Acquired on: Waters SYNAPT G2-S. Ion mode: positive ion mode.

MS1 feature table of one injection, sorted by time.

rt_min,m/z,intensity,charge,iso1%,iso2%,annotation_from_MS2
3.16,163.076,8.2e3,-,-,-,
3.16,291.131,5.6e3,-,-,-,
3.16,365.121,5.6e3,-,-,-,
3.16,295.188,3.4e3,-,-,-,
3.24,327.105,1.2e4,-,-,-,
3.24,387.162,1.0e4,-,-,-,
3.24,235.058,8.5e3,-,-,-,
3.24,330.227,8.0e3,-,-,-,
3.24,248.091,8.0e3,-,-,-,
3.24,449.178,4.2e3,-,-,-,
3.24,481.218,4.0e3,1,30,-,
3.24,260.090,3.4e3,-,-,-,
3.30,427.157,2.1e4,1,19,-,
3.30,130.066,1.4e4,-,-,-,
3.30,385.146,1.1e4,1,17,-,
3.30,483.147,9.5e3,1,25,-,
3.30,453.209,6.8e3,1,31,-,
3.30,332.243,5.9e3,-,-,-,
3.30,132.081,3.5e3,-,-,-,
3.38,345.152,6.4e4,-,-,-,
3.38,346.222,4.8e4,1,17,-,
3.38,305.186,1.2e4,1,22,-,
3.43,411.199,2.1e4,-,-,-,
3.43,135.045,1.9e4,-,-,-,
3.43,455.224,8.8e3,-,-,-,
3.43,239.126,6.0e3,-,-,-,
3.43,235.169,5.4e3,1,25,-,
3.43,107.050,3.7e3,-,-,-,
3.49,415.099,1.4e5,1,18,3,
3.49,171.081,6.2e4,-,-,-,
3.49,375.107,4.6e4,-,-,-,
3.49,221.079,3.1e4,-,-,-,
3.49,462.233,1.6e4,1,21,-,
3.49,181.086,1.6e4,-,-,-,
3.49,337.089,1.5e4,-,-,-,
3.49,347.158,1.4e4,-,-,-,
3.49,392.110,1.0e4,-,-,-,
3.49,407.094,9.4e3,-,-,-,
3.49,135.081,8.5e3,-,-,-,
3.49,237.044,8.4e3,-,-,-,
3.49,243.061,4.5e3,-,-,-,
3.49,152.063,4.0e3,-,-,-,
3.49,209.080,3.5e3,-,-,-,
3.49,163.076,3.5e3,-,-,-,
3.57,349.090,4.4e4,-,-,-,
3.57,391.100,1.3e4,-,-,-,
3.57,471.219,9.1e3,1,25,-,
3.57,199.022,7.8e3,-,-,-,
3.57,328.212,7.6e3,-,-,-,
3.57,225.110,6.9e3,-,-,-,
3.57,151.076,5.1e3,-,-,-,
3.57,367.137,3.7e3,1,15,-,
3.63,267.121,1.4e4,-,-,-,
3.63,359.131,1.3e4,-,-,-,
3.63,115.055,1.3e4,-,-,-,
3.63,469.203,9.1e3,1,20,-,
3.63,358.222,5.9e3,-,-,-,
3.71,383.131,3.8e4,1,15,-,
3.71,130.066,3.3e4,-,-,-,
3.71,483.147,3.0e4,1,20,-,
3.71,207.101,7.5e3,-,-,-,
3.71,307.116,4.6e3,-,-,-,
3.71,477.137,4.0e3,-,-,-,
3.71,497.126,3.6e3,-,-,-,
3.77,449.142,4.2e4,-,-,-,
3.77,342.227,1.5e4,-,-,-,
3.77,481.131,1.3e4,-,-,-,
3.77,449.107,8.6e3,-,-,-,
3.77,233.117,7.4e3,-,-,-,
3.77,137.060,3.8e3,-,-,-,
3.77,223.097,3.7e3,-,-,-,
3.85,131.050,3.4e4,-,-,-,
3.85,415.100,2.7e4,-,-,-,
3.85,103.055,2.1e4,-,-,-,
3.85,171.081,8.0e3,-,-,-,
3.85,445.110,7.3e3,-,-,-,
3.85,425.143,6.6e3,-,-,-,
3.85,239.069,5.5e3,-,-,-,
3.85,269.136,4.8e3,-,-,-,
3.91,273.076,3.3e4,-,-,-,
3.91,471.089,1.1e4,-,-,-,
3.91,425.178,6.8e3,-,-,-,
3.91,407.132,3.5e3,1,30,-,
4.05,399.163,3.4e3,-,-,-,
4.11,197.081,2.2e4,-,-,-,
4.11,265.105,8.1e3,1,16,-,
4.11,333.131,7.9e3,-,-,-,
4.11,548.271,5.6e3,1,26,-,
4.11,161.060,5.4e3,-,-,-,
4.19,328.212,1.9e4,1,18,-,
4.19,211.094,8.7e3,-,-,-,
4.19,233.077,5.6e3,-,-,-,
4.19,287.201,3.8e3,-,-,-,
4.19,409.147,3.4e3,-,-,-,
4.24,519.220,7.2e4,-,-,-,
4.24,306.137,7.4e3,-,-,-,
4.32,369.152,1.2e6,1,15,2,C16H26NaO8+
4.32,293.147,7.9e5,1,12,1,
4.32,271.165,2.3e5,1,12,-,C13H23N2O4+
4.32,731.278,9.0e4,-,-,-,
4.32,130.066,7.4e4,-,-,-,C9H8N+
4.32,311.149,6.3e4,1,16,-,
4.32,715.313,5.4e4,1,35,-,
4.32,130.050,4.1e4,1,7,-,
4.32,746.243,3.4e4,-,-,-,
4.32,254.139,2.9e4,-,-,-,
4.32,129.067,2.2e4,-,-,-,
4.32,147.077,2.0e4,-,-,-,
4.32,125.097,1.8e4,-,-,-,
4.32,135.117,1.7e4,1,12,-,
4.32,265.143,1.6e4,1,15,-,
4.32,107.086,1.2e4,-,-,-,
4.32,283.154,7.7e3,-,-,-,
4.32,267.121,6.0e3,-,-,-,
4.32,401.087,5.7e3,-,-,-,
4.32,203.109,4.9e3,-,-,-,
4.32,249.148,4.6e3,-,-,-,
4.32,118.066,4.3e3,-,-,-,
4.32,385.147,4.0e3,-,-,-,
4.32,409.183,3.6e3,-,-,-,
4.32,257.117,3.5e3,-,-,-,
4.38,429.173,9.2e4,1,17,3,
4.38,315.129,1.1e4,-,-,-,
4.38,355.173,7.1e3,-,-,-,
4.38,253.155,6.6e3,-,-,-,
4.38,223.074,5.1e3,-,-,-,
4.38,449.141,5.0e3,-,-,-,
4.38,253.142,4.9e3,-,-,-,
4.38,354.228,3.9e3,-,-,-,
4.38,265.122,3.8e3,-,-,-,
4.38,451.156,3.6e3,-,-,-,
4.38,185.024,3.6e3,-,-,-,
4.38,149.133,3.4e3,-,-,-,
4.44,286.202,7.2e3,-,-,-,
4.52,193.062,3.1e4,-,-,-,
4.52,385.121,2.4e4,1,18,-,
4.52,391.133,2.1e4,1,19,-,
4.52,193.121,1.8e4,-,-,-,
4.52,184.057,1.3e4,-,-,-,
4.52,328.212,1.2e4,-,-,-,
4.52,400.081,1.1e4,-,-,-,
4.52,247.133,1.0e4,-,-,-,
4.52,153.128,9.7e3,-,-,-,
4.52,275.128,8.5e3,-,-,-,
4.52,366.143,7.0e3,-,-,-,
4.52,272.072,6.6e3,-,-,-,
4.52,431.122,6.2e3,1,14,-,
4.52,310.086,5.1e3,1,27,-,
4.52,329.160,4.5e3,-,-,-,
4.52,403.090,4.4e3,-,-,-,
4.52,309.168,4.2e3,-,-,-,
4.52,172.977,4.2e3,-,-,-,
4.52,294.142,4.1e3,-,-,-,
4.52,389.085,4.0e3,-,-,-,
4.52,759.278,3.9e3,-,-,-,
4.52,147.117,3.5e3,-,-,-,
4.66,285.185,9.8e3,-,-,-,C19H25O2+
4.72,330.228,1.8e5,1,16,-,
4.72,411.162,4.7e3,-,-,-,
4.86,333.131,5.2e3,-,-,-,
4.91,303.086,1.2e5,1,14,-,
4.91,501.100,5.0e4,1,20,-,
4.91,325.068,1.3e4,-,-,-,
4.91,532.030,5.0e3,-,-,-,
4.91,203.107,4.9e3,-,-,-,
4.91,177.055,4.6e3,-,-,-,
4.91,153.019,4.2e3,-,-,-,
4.99,286.202,2.0e6,-,-,-,C15H28NO4+
4.99,267.120,3.6e4,1,13,-,
4.99,449.178,1.6e4,-,-,-,
4.99,180.102,1.4e4,1,11,-,
4.99,249.110,1.1e4,-,-,-,
4.99,424.190,9.2e3,-,-,-,
4.99,151.076,3.6e3,-,-,-,
4.99,209.117,3.5e3,-,-,-,
5.05,461.105,1.6e4,-,-,-,
5.05,299.200,4.4e3,-,-,-,
5.05,271.206,3.5e3,-,-,-,
5.13,330.227,3.6e4,-,-,-,
5.19,190.934,4.0e3,-,-,-,
5.19,195.912,4.0e3,-,-,-,
5.19,268.910,3.6e3,-,-,-,
5.19,429.172,3.5e3,-,-,-,
5.27,497.141,2.6e4,1,24,-,
5.27,281.118,1.2e4,-,-,-,
5.27,299.128,7.0e3,-,-,-,
5.27,321.109,5.6e3,-,-,-,
5.33,463.157,1.4e5,-,-,-,C21H28NaO10+
5.33,151.076,3.0e4,-,-,-,C9H11O2+
5.33,247.133,1.1e4,-,-,-,
5.33,240.065,1.1e4,-,-,-,
5.33,265.143,7.2e3,-,-,-,
5.33,485.138,4.7e3,-,-,-,
5.38,113.964,4.5e3,-,-,-,
5.46,170.060,9.1e4,-,-,-,
5.46,379.136,1.1e4,-,-,-,
5.46,115.055,4.1e3,-,-,-,
5.52,345.179,1.2e4,1,25,4,
5.52,168.102,4.4e3,-,-,-,
5.60,286.201,3.0e4,1,21,-,
5.60,371.167,2.5e4,-,-,-,
5.60,137.988,5.2e3,-,-,-,
5.66,328.212,1.6e4,-,-,-,
5.74,125.097,3.7e3,-,-,-,
5.80,454.207,6.6e4,-,-,-,C22H32NO9+
5.80,369.152,1.8e4,1,18,-,
5.86,130.066,1.2e4,-,-,-,
5.86,257.190,8.7e3,-,-,-,
5.86,303.196,8.4e3,-,-,-,
5.86,327.168,8.0e3,1,22,-,
5.86,343.136,7.7e3,-,-,-,
5.86,285.185,7.6e3,-,-,-,
5.86,341.121,5.1e3,-,-,-,
5.86,267.122,5.0e3,-,-,-,
5.86,239.180,4.3e3,-,-,-,
5.86,298.201,4.1e3,-,-,-,
5.94,330.228,2.1e5,1,19,-,
5.94,288.217,5.3e4,-,-,-,
5.94,469.204,3.7e4,-,-,-,
5.94,431.182,1.6e4,-,-,-,
5.94,137.060,6.9e3,-,-,-,
5.94,235.169,6.3e3,-,-,-,
5.94,229.143,4.3e3,-,-,-,
6.00,329.175,1.5e5,-,-,-,
6.00,278.175,1.1e5,-,-,-,
6.00,527.189,7.8e4,-,-,-,
6.00,180.103,4.8e4,1,12,-,
6.00,463.158,1.2e4,-,-,-,
6.00,263.128,1.2e4,-,-,-,
6.00,165.091,1.1e4,-,-,-,
6.00,533.235,8.3e3,-,-,-,
6.00,372.238,8.0e3,-,-,-,
6.00,247.133,7.6e3,-,-,-,
6.00,229.123,6.4e3,-,-,-,
6.00,245.117,6.2e3,-,-,-,
6.00,505.209,6.1e3,-,-,-,
6.00,151.076,4.5e3,-,-,-,
6.00,450.176,4.0e3,-,-,-,
6.08,310.202,1.7e6,1,16,-,C17H28NO4+
6.08,229.086,6.2e4,-,-,-,
6.08,251.128,4.3e4,-,-,-,
6.08,412.284,2.0e4,-,-,-,
6.08,430.295,1.5e4,-,-,-,
6.08,273.110,1.4e4,1,19,-,
6.08,332.184,1.1e4,-,-,-,
6.08,455.188,1.1e4,1,24,-,
6.08,501.230,8.5e3,-,-,-,
6.08,131.086,4.6e3,-,-,-,
6.08,293.189,4.5e3,-,-,-,
6.14,312.217,4.1e5,1,17,2,
6.14,563.246,7.6e4,-,-,-,
6.14,301.220,6.7e4,-,-,-,
6.14,565.261,4.9e4,1,25,-,
6.14,329.211,4.2e4,-,-,-,
6.14,145.066,3.9e4,-,-,-,
6.14,247.095,1.5e4,-,-,-,
6.14,253.143,1.3e4,-,-,-,
6.14,115.055,1.0e4,-,-,-,
6.14,317.211,7.6e3,-,-,-,
6.14,163.076,7.2e3,-,-,-,
6.14,349.237,6.5e3,-,-,-,
6.14,299.201,6.4e3,-,-,-,
6.14,507.258,6.4e3,-,-,-,
6.14,332.232,6.1e3,-,-,-,
6.14,486.173,6.1e3,-,-,-,
6.14,207.102,5.4e3,-,-,-,
6.14,117.071,5.0e3,-,-,-,
6.14,269.190,4.7e3,-,-,-,
6.14,489.248,4.6e3,-,-,-,
6.14,161.097,4.3e3,-,-,-,
6.14,282.111,4.2e3,-,-,-,
6.14,139.112,3.5e3,-,-,-,
6.22,457.204,1.0e5,1,18,-,
6.22,475.247,1.2e4,-,-,-,
6.22,455.225,9.4e3,1,22,-,
6.22,593.332,5.5e3,-,-,-,
6.22,345.180,5.5e3,-,-,-,
6.22,317.151,4.6e3,-,-,-,
6.22,428.279,4.1e3,-,-,-,
6.22,479.186,3.9e3,-,-,-,
6.22,133.102,3.8e3,-,-,-,
6.22,291.120,3.8e3,-,-,-,
6.22,151.112,3.5e3,-,-,-,
6.28,411.162,4.3e4,1,18,-,
6.28,356.243,3.0e4,-,-,-,
6.28,464.300,2.1e4,-,-,-,
6.28,235.131,1.1e4,-,-,-,
6.28,297.167,1.1e4,-,-,-,
6.28,217.032,7.2e3,-,-,-,
6.28,195.138,3.9e3,-,-,-,
6.34,358.259,7.9e4,-,-,-,
6.34,365.121,4.9e4,-,-,-,
6.34,505.240,4.7e4,-,-,-,
6.34,447.237,2.5e4,-,-,-,
6.34,535.251,2.0e4,-,-,-,
6.34,271.206,1.6e4,-,-,-,
6.34,253.195,1.2e4,-,-,-,
6.34,490.265,1.1e4,-,-,-,
6.34,149.097,1.1e4,-,-,-,
6.34,121.102,9.1e3,-,-,-,
6.34,189.090,5.5e3,-,-,-,
6.34,165.092,5.1e3,-,-,-,
6.34,409.147,4.5e3,1,25,-,
6.34,245.154,4.4e3,-,-,-,
6.34,382.258,4.1e3,-,-,-,
6.34,289.217,3.5e3,-,-,-,
6.42,305.186,3.0e4,1,18,-,
6.42,453.209,1.1e4,1,23,-,
6.42,455.180,1.0e4,-,-,-,
6.42,349.200,6.8e3,-,-,-,
6.42,123.118,4.2e3,-,-,-,
6.42,354.228,3.8e3,-,-,-,
6.42,275.127,3.8e3,-,-,-,
6.48,429.116,2.7e5,1,19,-,
6.48,185.097,1.9e5,1,12,-,
6.48,389.123,1.7e5,-,-,-,
6.48,367.136,7.9e4,1,14,-,
6.48,411.105,3.9e4,-,-,-,
6.48,344.243,3.1e4,-,-,-,
6.48,287.201,1.5e4,-,-,-,
6.48,199.022,1.4e4,-,-,-,
6.48,293.137,1.4e4,-,-,-,
6.48,153.070,1.0e4,-,-,-,
6.48,152.063,9.7e3,-,-,-,
6.48,141.071,8.0e3,-,-,-,
6.48,400.270,6.6e3,-,-,-,
6.48,277.142,5.8e3,-,-,-,
6.48,453.172,5.5e3,-,-,-,
6.48,191.106,4.5e3,-,-,-,
6.48,533.236,4.1e3,-,-,-,
6.48,155.086,4.0e3,-,-,-,
6.48,172.976,4.0e3,-,-,-,
6.48,381.190,3.6e3,-,-,-,
6.56,302.233,9.7e4,1,16,-,
6.56,253.084,2.8e4,-,-,-,
6.56,529.262,2.0e4,-,-,-,
6.56,231.102,2.0e4,-,-,-,
6.56,135.117,1.5e4,-,-,-,
6.56,437.178,4.9e3,-,-,-,
6.56,275.164,4.1e3,-,-,-,
6.56,277.216,3.9e3,-,-,-,
6.56,488.297,3.4e3,-,-,-,
6.62,312.217,2.7e5,-,-,-,
6.62,448.306,1.4e5,-,-,-,
6.62,605.293,7.5e4,-,-,-,
6.62,389.268,3.3e4,-,-,-,
6.62,371.258,3.3e4,1,26,-,
6.62,355.263,3.0e4,1,22,-,
6.62,353.247,2.0e4,-,-,-,
6.62,325.253,1.4e4,-,-,-,
6.62,274.144,1.1e4,-,-,-,
6.62,589.298,1.1e4,-,-,-,
6.62,353.157,8.6e3,-,-,-,
6.62,331.190,7.4e3,-,-,-,
6.62,595.348,5.6e3,-,-,-,
6.62,373.273,5.1e3,-,-,-,
6.70,314.233,9.8e5,1,16,-,
6.70,430.295,8.5e4,1,27,-,C26H40NO4+
6.70,356.243,6.0e4,-,-,-,
6.70,459.220,1.9e4,-,-,-,
6.70,295.152,9.4e3,-,-,-,
6.70,439.194,6.5e3,1,24,-,
6.70,607.308,6.3e3,-,-,-,
6.70,204.087,6.0e3,-,-,-,
6.70,138.056,4.7e3,-,-,-,
6.70,326.233,3.7e3,-,-,-,
6.76,446.290,8.6e4,-,-,-,
6.76,338.233,3.3e4,-,-,-,
6.76,428.279,3.0e4,-,-,-,
6.76,486.282,1.8e4,1,31,-,
6.76,335.237,9.8e3,-,-,-,
6.76,451.194,7.4e3,1,32,-,
6.76,379.245,5.3e3,-,-,-,
6.82,358.259,4.5e5,-,-,-,
6.82,412.284,1.1e5,1,27,-,
6.82,470.287,4.6e4,1,28,-,
6.82,357.279,3.0e4,1,28,-,
6.82,316.248,3.0e4,1,22,-,
6.82,591.313,2.0e4,-,-,-,
6.82,219.175,1.7e4,-,-,-,
6.82,337.253,1.6e4,-,-,-,
6.82,391.136,1.2e4,-,-,-,
6.82,165.091,8.6e3,-,-,-,
6.82,435.199,6.8e3,-,-,-,
6.82,161.133,6.8e3,-,-,-,
6.82,321.168,6.7e3,-,-,-,
6.82,533.271,5.5e3,-,-,-,
6.82,476.191,3.9e3,-,-,-,
6.82,518.294,3.6e3,-,-,-,
6.90,535.287,3.2e4,-,-,-,
6.90,441.209,2.7e4,1,21,-,
6.90,430.268,1.0e4,-,-,-,
6.90,453.173,8.1e3,-,-,-,
6.90,405.263,7.3e3,-,-,-,
6.90,485.235,4.3e3,-,-,-,
6.90,283.242,4.1e3,-,-,-,
6.90,323.183,3.8e3,-,-,-,
6.90,265.179,3.5e3,-,-,-,
6.96,467.152,1.5e5,-,-,-,
6.96,209.118,1.2e5,-,-,-,C12H17O3+
